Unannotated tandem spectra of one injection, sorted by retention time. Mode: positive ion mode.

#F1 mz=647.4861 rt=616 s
strong (>30%): 262.2585 264.2676 647.4782
medium (5-30%): 155.8125 157.1553 168.9745 186.0737 252.2742 265.2685 282.2816 283.2836 334.2979 335.2211 587.5486

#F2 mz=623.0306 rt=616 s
strong (>30%): 264.2703 265.2670 393.9706 475.9875 477.9837 540.0056 558.0256 623.0297
medium (5-30%): 85.1037 256.2424 394.9745 540.9968 604.5876 620.3568

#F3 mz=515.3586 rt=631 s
strong (>30%): 515.3557
medium (5-30%): 174.0509 201.0888 242.1606 253.0387 270.1810 304.2019 305.1814 318.7921 352.0756 363.1661 410.3308 428.7948 513.3491

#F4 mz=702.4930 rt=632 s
strong (>30%): 184.0737
medium (5-30%): 175.1344 177.1221 184.0456 185.0752 200.1204 233.1758 260.1623 561.4868 563.5026 564.5055 605.5403 606.5606 643.5414

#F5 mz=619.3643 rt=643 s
strong (>30%): 144.0751 264.2654 265.2701 282.2771 301.2101 303.2282 321.3132 540.0015 540.2744 558.0015 559.5112 573.3599 616.5829 619.3627

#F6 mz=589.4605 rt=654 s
strong (>30%): 587.5458
medium (5-30%): 216.9204 223.0943 252.2772 273.1841 304.9789 310.3098 356.9673 399.3441 461.7500 539.2632 585.5075 586.3592 587.8619

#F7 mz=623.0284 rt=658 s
strong (>30%): 264.2701 282.2792 313.1833 553.3879 554.4014 619.3549 620.3694
medium (5-30%): 158.9673 263.2489 266.2712 402.7520 482.1581 579.5493 619.4374

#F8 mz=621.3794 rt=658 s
strong (>30%): 264.2673 282.2801 313.1820 540.0062 619.3641
medium (5-30%): 123.9961 217.9230 265.2727 335.2256 395.9869 456.0656 553.3888 573.3678 619.1968

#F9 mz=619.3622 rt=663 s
strong (>30%): 117.9664 121.0653 121.0850 242.2914 262.2572 264.2678 311.1861 327.3312 361.6776 393.9957 477.9869 540.0166 553.3925 619.3640

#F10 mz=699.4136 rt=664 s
strong (>30%): 699.4176
medium (5-30%): 87.0475 110.0716 163.1473 184.0751 267.2665 286.1849 389.2476 417.2411 441.2951 563.4683 605.5540 623.3982 629.4547

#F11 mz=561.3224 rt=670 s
strong (>30%): 327.3349 558.5797 559.3871 559.5169 561.3265
medium (5-30%): 183.0655 226.1213 253.1591 264.2747 280.2705 282.2810 457.2705 515.3169 559.1076

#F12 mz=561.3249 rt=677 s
strong (>30%): 559.3787 559.5156 561.3248
medium (5-30%): 182.0850 235.0951 264.2656 282.2773 283.2633 310.3131 456.3964 499.5086 516.3077 556.1170 558.4352

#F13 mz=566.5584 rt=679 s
strong (>30%): 264.2680 282.2781 310.3077
medium (5-30%): 85.1037 98.9614 136.8410 245.0273 252.2621 281.2397 282.1872 309.3181 311.3186 327.3348 334.3090

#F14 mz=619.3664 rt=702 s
strong (>30%): 137.8963 147.1189 217.1255 226.9769 264.2684 289.1078 616.5670 619.3625
medium (5-30%): 120.9909 263.2682 287.9632 503.4929 617.3084 617.3998

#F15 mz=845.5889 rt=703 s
strong (>30%): 258.1458 260.1635 261.1688
medium (5-30%): 80.9491 104.1392 107.0870 175.0674 234.8881 241.9660 258.1906 463.3409 523.3284 586.4320 597.5087

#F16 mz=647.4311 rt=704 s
strong (>30%): 608.4206 609.4204
medium (5-30%): 158.9823 252.2704 264.2649 282.2738 284.8347 341.9668 419.0420 586.4318 605.1259 607.4802 644.5339 647.4313

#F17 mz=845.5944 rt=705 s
strong (>30%): 260.1655
medium (5-30%): 158.9698 184.0726 221.0446 252.1163 258.1488 261.1674 266.2601 333.9711 386.9333 452.0077 647.6464 776.0699 843.5381

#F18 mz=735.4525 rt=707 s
strong (>30%): 164.0113 184.0738 286.1847 735.4589
medium (5-30%): 146.1105 159.0075 179.1253 198.0701 282.2809 373.2768 512.2826 575.4975 591.5245 609.4811

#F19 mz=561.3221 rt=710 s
strong (>30%): 559.3781 559.5132 561.3260
medium (5-30%): 272.2813 306.2021 321.2350 385.3159 417.2045 515.3192 515.3821 558.4838 558.7546 559.2716 559.4617

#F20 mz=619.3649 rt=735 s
strong (>30%): 619.3675
medium (5-30%): 168.0019 243.9892 264.3013 298.8552 356.2430 374.1988 449.0331 477.9910 490.2975 528.4975 541.0236 561.2715 617.6048

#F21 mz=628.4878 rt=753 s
strong (>30%): 560.5020 561.5042
medium (5-30%): 147.0829 213.1141 262.1280 269.2659 313.2728 333.2744 372.0836 401.1742 488.0164 500.0961 529.5498 562.5061

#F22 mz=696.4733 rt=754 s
strong (>30%): 560.5005 561.5050
medium (5-30%): 158.9622 186.1256 220.1296 233.1793 437.0258 474.9098 540.5851 551.4933 562.5047 600.5144 694.5943 694.6301

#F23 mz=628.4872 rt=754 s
strong (>30%): 560.5012 561.5045
medium (5-30%): 90.9783 264.2747 283.2571 444.9780 538.5350 538.5765 539.2133 561.4041 562.5000 564.5027 626.3157 626.5745

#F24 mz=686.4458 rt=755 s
strong (>30%): 560.5039 561.5065
medium (5-30%): 188.1078 203.1351 260.1748 280.3107 345.1099 511.4374 549.5023 581.5757 585.5037 586.0040 630.6113 646.9946

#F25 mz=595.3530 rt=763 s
strong (>30%): 310.3113 537.3959
medium (5-30%): 93.1200 122.1021 211.0876 263.7396 265.1749 283.2685 309.3248 311.3199 327.3373 538.4009 539.3970 592.5425

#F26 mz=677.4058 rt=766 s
strong (>30%): 292.3001 495.2617 552.3345 607.3898 663.4533 677.4109
medium (5-30%): 132.1019 264.2742 310.3136 440.2186 551.3248 611.1457 631.4066 674.6351

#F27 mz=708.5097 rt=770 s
strong (>30%): 495.2643 551.3275 552.3303 607.3895 608.3965 663.4515 664.4622
medium (5-30%): 184.0729 439.2051 496.2731 609.4030 639.4939 665.4465 705.4633

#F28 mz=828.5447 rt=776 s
strong (>30%): 166.0981
medium (5-30%): 124.0890 125.0762 125.0940 148.0920 163.1049 164.1226 165.1170 165.1371 167.1046 168.0775 168.1331 190.9782 683.5772

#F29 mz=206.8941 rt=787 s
strong (>30%): 150.0666
medium (5-30%): 64.8822 97.0761 107.0621 108.0250 109.0397 120.0439 123.0793 124.0880 125.0809 141.0681 148.0863 151.0704 205.1088

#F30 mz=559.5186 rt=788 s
strong (>30%): 216.9169 515.3182 557.4866 559.5164
medium (5-30%): 131.0874 146.9985 158.9649 164.0831 175.0622 217.1052 217.9261 305.1564 375.9662 470.3159

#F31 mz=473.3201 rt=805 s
strong (>30%): 200.0614 202.0605 473.3215
medium (5-30%): 83.0496 203.0639 208.8951 230.0688 267.1117 268.1225 269.1270 270.1223 327.1620 328.9333 329.1425

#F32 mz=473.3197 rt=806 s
strong (>30%): 200.0622 473.3168
medium (5-30%): 132.0013 150.0131 175.1014 199.0531 201.0667 202.0607 203.0951 218.0695 267.1154 268.1250 335.1787 415.9873

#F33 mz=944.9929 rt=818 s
strong (>30%): 287.8112 775.1335 814.1650 916.8345 944.9951
medium (5-30%): 281.1194 526.2147 736.1760 774.7296 777.0884 804.7768 822.1935 841.5718 937.7297

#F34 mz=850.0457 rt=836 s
strong (>30%): 807.9975
medium (5-30%): 115.0377 315.1785 355.9764 484.7932 487.9623 590.5977 643.6052 644.0238 731.9323 760.9044 804.6302 808.9961 850.0554

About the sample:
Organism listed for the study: Homo sapiens
MS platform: maXis
Preparation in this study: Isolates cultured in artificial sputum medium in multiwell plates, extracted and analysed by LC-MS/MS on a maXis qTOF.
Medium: artificial sputum medium
Material: culture
Study: CF Strains ASM Media
